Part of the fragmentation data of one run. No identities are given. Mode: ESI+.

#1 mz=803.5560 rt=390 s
above 50% of base peak:
803.5636
10-50%:
369.3512 370.3539
below 10%:
184.0750 368.3404 381.1880 382.1898 400.2045 413.2656 417.2100 418.2175 478.3213 502.3323 503.3099 504.3448 528.3431 579.5411 601.5220 718.5468 745.5536 750.5506 768.5548 782.5920 784.5858 784.6273 785.5851 786.5569 786.5988

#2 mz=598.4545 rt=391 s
above 50% of base peak:
369.3518 538.4247
below 10%:
135.1172 147.1183 149.1332 161.1326 170.0811 175.1481 203.1798 230.1371 243.2139

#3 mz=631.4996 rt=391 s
above 50% of base peak:
631.4908
10-50%:
369.3481 370.3552
below 10%:
59.0636 135.1147 147.1148 175.1522 184.0736 215.1752 230.2023 369.3643 519.1841 527.4169 527.4519 527.4746 596.2372 596.4750 613.5054 614.4548

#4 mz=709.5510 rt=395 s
above 50% of base peak:
580.5352 709.5445
10-50%:
383.3306 668.2411
below 10%:
102.1230 369.3539 370.3557 384.3288 579.5335 649.4671 691.5068 691.5477 692.5314

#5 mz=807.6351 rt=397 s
above 50% of base peak:
807.6281
10-50%:
184.0732
below 10%:
185.0760 624.5022 748.4962 754.6019 772.6111 789.6257

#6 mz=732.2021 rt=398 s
above 50% of base peak:
184.0738
below 10%:
185.0764 364.2087 369.3471 370.3547

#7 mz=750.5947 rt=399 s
above 50% of base peak:
750.5860
10-50%:
184.0735 369.3532
below 10%:
347.1875 364.2135 365.1971 367.3365 382.2227 383.3312 451.3043 601.5159 609.5234 715.5324 732.5582 733.5416 748.1514

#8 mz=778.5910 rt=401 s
above 50% of base peak:
778.5826
10-50%:
369.3513 761.5876
below 10%:
161.1311 184.0735 277.2152 339.1966 357.2061 370.3599 375.2197 383.3375 397.3795 411.3651 467.3769 478.3307 504.3432 505.3529 579.5187 579.5385 589.4854 720.5632 725.5500 742.5682 743.5643 760.5823 762.5866 772.5817 773.5772

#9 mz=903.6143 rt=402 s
above 50% of base peak:
843.5779
10-50%:
219.1754 519.1925 524.2747 575.2739 592.2643 631.3226 687.3909 783.5570 785.5095 816.5344 817.5563 859.5793 861.5889 868.6512
below 10%:
163.1113 217.1597 369.3513 370.3589 534.2822 535.3010 579.5361 580.5288 648.3261 742.4464 760.5890 761.5749 885.6211

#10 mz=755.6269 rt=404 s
above 50% of base peak:
369.3514 370.3548
10-50%:
702.5502 720.5639
below 10%:
147.1165 161.1332 315.1949 333.2056 334.2090 351.2165 352.2207 367.3345 368.3411 369.2311 684.5479 734.5718 738.5735

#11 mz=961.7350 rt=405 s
above 50% of base peak:
961.7493
10-50%:
632.4958 908.7061 926.7140
below 10%:
277.2185 293.2143 294.2126 369.3509 615.4667 615.4991 615.5253 616.5007 631.4968 643.4548 643.4803 644.4617 760.5990 768.5767 784.5989 786.6069 801.5909 802.5900 808.5938 810.6277 890.6824 943.6525 943.7122 944.6876

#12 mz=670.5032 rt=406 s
above 50% of base peak:
369.3497 670.4968
below 10%:
135.1178 233.2307 566.4604 652.4872 652.5408

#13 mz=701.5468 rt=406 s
above 50% of base peak:
383.3293 701.5494
10-50%:
369.3525
below 10%:
337.2678 367.3360 560.5135

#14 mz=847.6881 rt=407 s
above 50% of base peak:
760.5821
10-50%:
184.0730

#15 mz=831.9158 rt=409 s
above 50% of base peak:
810.5980 811.6016
10-50%:
184.0735 812.6063
below 10%:
185.0774

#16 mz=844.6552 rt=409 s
above 50% of base peak:
786.6006
10-50%:
184.0741
below 10%:
810.5967 834.5986 835.6043 836.6109

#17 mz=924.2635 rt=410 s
above 50% of base peak:
924.2680
10-50%:
341.0226 355.0722 371.1012 429.0866 445.1266 889.2377
below 10%:
221.0888 223.0647 266.9990 281.0489 285.0132 299.0612 369.3489 415.0376 503.0863 503.1093 519.1372 673.5161 810.5904 810.6273 811.5980 837.6171

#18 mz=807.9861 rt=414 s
above 50% of base peak:
786.5994 787.6030
10-50%:
184.0741 788.6050
below 10%:
185.0770

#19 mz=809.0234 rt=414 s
above 50% of base peak:
184.0735 787.6010 788.6049
10-50%:
625.5151 749.5087 786.5995 789.6057
below 10%:
185.0773 603.5336 790.6166

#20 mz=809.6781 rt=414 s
above 50% of base peak:
184.0740
10-50%:
750.5105 786.5983
below 10%:
626.5160 787.5964 791.6356

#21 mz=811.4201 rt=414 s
above 50% of base peak:
184.0739
10-50%:
185.0767 809.0010
below 10%:
86.0988 125.0008 184.9627 524.3700 525.3746

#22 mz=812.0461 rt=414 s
above 50% of base peak:
184.0740
10-50%:
185.0769 808.9958
below 10%:
86.0985 125.0009

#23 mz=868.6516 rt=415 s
above 50% of base peak:
810.5994
10-50%:
184.0729 868.6512

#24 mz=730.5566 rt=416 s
above 50% of base peak:
369.3493 730.5521
below 10%:
147.1178 149.1351 161.1344 184.0728 233.2257 243.2128 261.2683 362.1967 367.3336 370.3542 371.3550 589.5276 597.4862 677.5660 695.5535 695.5845 712.5191 713.5380

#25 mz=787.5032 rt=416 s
above 50% of base peak:
184.0736
10-50%:
185.0761 785.0759
below 10%:
86.0982 125.0006 184.8503 184.9628 524.3701 525.3732 604.5362

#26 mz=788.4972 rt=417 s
above 50% of base peak:
184.0736 185.0765
10-50%:
186.0781 786.0735
below 10%:
125.0005

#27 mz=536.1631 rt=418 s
above 50% of base peak:
281.0507 536.1636
10-50%:
299.0632 326.9662 341.0167 415.0377 503.1062 519.1422
below 10%:
147.0661 149.0443 207.0320 221.0858 223.0618 265.0274 344.9803 359.0293

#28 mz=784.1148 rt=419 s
above 50% of base peak:
184.0726 369.3515
10-50%:
381.1939
below 10%:
185.0760 363.1856 371.3588 383.3606 397.3904 749.5538 761.6022 762.5833 762.6146

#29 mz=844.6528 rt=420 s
above 50% of base peak:
786.6011
10-50%:
184.0736 844.6514

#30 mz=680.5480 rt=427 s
above 50% of base peak:
663.4444 680.5383
10-50%:
369.3559 547.4725 607.3875
below 10%:
383.2826 383.3325 409.3050 435.3073 435.3187 495.2421 521.4587 550.3141 551.3298 606.3770 645.5425 663.4933

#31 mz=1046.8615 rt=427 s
above 50% of base peak:
369.3528
10-50%:
485.3959 502.4251 527.4458
below 10%:
159.1018 370.3475 520.4184 535.4144 562.4393 575.4909 577.4936 786.6020 993.7715 1011.6589 1028.7256 1029.6492 1029.7134

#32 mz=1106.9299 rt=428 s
above 50% of base peak:
369.3506 535.5262 536.5295
10-50%:
502.4252 527.4436 534.5220 537.5322 552.5332 553.5363 554.5405 555.5443 1106.9236
below 10%:
159.1025 264.2684 265.2705 266.2761 485.4010 516.5065 517.5126 518.5239 562.4824 1011.8246

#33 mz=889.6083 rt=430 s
above 50% of base peak:
799.5110
10-50%:
219.1741 362.1710 524.2729 686.3817 742.4476 743.4445
below 10%:
163.1117 307.1169 346.1724 363.1808 468.2168 525.2769 564.3407 580.3416 581.3407 630.3083 687.3829 798.5050

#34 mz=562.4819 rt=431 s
above 50% of base peak:
369.3533 517.4621 527.4431
10-50%:
195.1229 201.0890 562.4791
below 10%:
89.0612 133.0863 159.0793 177.1147 363.3218 377.3270 545.4564

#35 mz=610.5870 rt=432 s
above 50% of base peak:
610.5837
10-50%:
59.0633 369.3535
below 10%:
161.1339 257.2267 259.2423 264.2688 338.2603 534.5233 552.5403 575.4951 593.4482

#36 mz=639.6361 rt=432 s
above 50% of base peak:
639.6409
10-50%:
88.1137 370.3576 510.1938 534.5224 552.5380 622.3114 622.4202
below 10%:
242.1994 244.1912 264.2680 279.1155 282.2822 369.3353 369.3544 370.3368 454.2211 509.2878 510.2756 535.5177 622.3942

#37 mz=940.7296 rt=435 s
above 50% of base peak:
905.6877 923.6940
10-50%:
613.4838 629.4797 643.4561 887.6765
below 10%:
277.2177 293.2114 369.3554 589.4870 595.4775 605.4677 625.4480 631.4986 641.4425 649.4507 807.6376 922.7077

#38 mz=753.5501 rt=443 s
above 50% of base peak:
369.3523 370.3556 385.2042
10-50%:
367.2010 718.5478 736.5633
below 10%:
147.1159 161.1323 175.1494 243.2118 287.2737 331.1914 332.1953 349.2003 350.2031 361.2719 362.2807 368.2154 574.4938 576.5086 578.5205 735.5450 735.5781 751.1830

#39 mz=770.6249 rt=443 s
above 50% of base peak:
369.3517
10-50%:
753.5554
below 10%:
317.2112 335.2221 370.3550 385.2159 617.4899 685.5549 703.5610 717.5479 735.5598

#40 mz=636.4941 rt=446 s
above 50% of base peak:
369.3514 601.5101
10-50%:
619.5206 636.5009
below 10%:
251.1300 337.2715 338.2775 339.2808

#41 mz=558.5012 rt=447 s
above 50% of base peak:
523.4708
10-50%:
285.2422 313.2760 369.3522 397.3873
below 10%:
383.3685 541.4743 558.4999

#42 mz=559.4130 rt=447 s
above 50% of base peak:
559.4104
10-50%:
191.0689 524.4748
below 10%:
285.2465 286.2415 313.2662 314.2818 369.3465 370.3544 383.3720 384.3785 397.3837 398.3827 398.4009 523.4760 542.4698

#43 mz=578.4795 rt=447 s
above 50% of base peak:
533.4537
10-50%:
561.4496
below 10%:
263.1663 477.3952

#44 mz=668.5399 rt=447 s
above 50% of base peak:
668.5412
10-50%:
369.3509 395.2776 397.2940 549.4853
below 10%:
369.2605 370.3489 383.3270 397.3795 423.3103 650.4846 666.3826

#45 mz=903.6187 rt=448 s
above 50% of base peak:
850.6978
10-50%:
219.1752 525.2876 743.4460 782.5062 799.5024 816.6304 868.6755 868.7093 885.6611 886.6835
below 10%:
184.0717 346.1784 369.3573 468.2241 564.3340 564.3771 581.3489 629.4754 688.3924 743.4655 814.6425 814.6746 816.6702 825.6481 849.7111 850.6541 867.6763

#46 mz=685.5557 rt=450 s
above 50% of base peak:
383.3313
10-50%:
369.3521 685.5522

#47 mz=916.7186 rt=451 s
above 50% of base peak:
916.7164
10-50%:
589.4805 605.4746 643.4541 881.6831 899.6874
below 10%:
277.2164 293.2084 575.5007 775.5725 815.6476 863.6728 863.7010 898.6866

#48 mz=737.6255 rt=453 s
above 50% of base peak:
369.3520 370.3555
10-50%:
351.2165 702.5522 720.5622
below 10%:
147.1165 161.1325 315.1960 333.2050 334.2104 352.2200 368.3396 684.5461 719.5772

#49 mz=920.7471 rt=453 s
above 50% of base peak:
920.7471
10-50%:
575.4991 591.4981 605.4746 629.4747 867.7032 885.7144
below 10%:
277.2179 293.2113 507.4015 573.4919 577.5161 587.4667 589.4813 603.4602 606.4860 611.4633 621.4648 743.5842 761.5939 763.6008 785.6299 803.6415 860.5641 860.6231 902.6811 902.7205 903.6985

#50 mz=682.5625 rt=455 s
above 50% of base peak:
665.4615 682.5602
10-50%:
369.3512 383.2836 409.2977 411.3098 496.2717 549.4864 553.3364 609.3967 665.5684
below 10%:
437.3291 497.2636 497.2812 552.3270 563.4993 608.3942 629.5453 647.5493 664.4795 664.5724 664.6329

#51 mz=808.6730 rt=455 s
above 50% of base peak:
790.6559 808.6702
10-50%:
184.0733 369.3550 575.5079 577.5211 610.5909 628.5986 773.6228
below 10%:
88.1134 262.2534 264.2680 313.2721 467.3775 509.3303 509.3816 511.4065 517.4023 535.4017 601.5189 603.5419 625.5101 748.5460 748.5702 749.5071 790.5723 790.6118 791.6084

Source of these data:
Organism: Rattus norvegicus
Study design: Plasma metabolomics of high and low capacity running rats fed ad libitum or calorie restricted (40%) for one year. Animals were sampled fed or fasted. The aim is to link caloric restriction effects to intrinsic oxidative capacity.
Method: reversed phase LC-QTOF
Feeding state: Fed
Material: plasma
Treatment: ad libitum feeding
Time: 52 weeks of diet
Genotype: low capacity runner
Data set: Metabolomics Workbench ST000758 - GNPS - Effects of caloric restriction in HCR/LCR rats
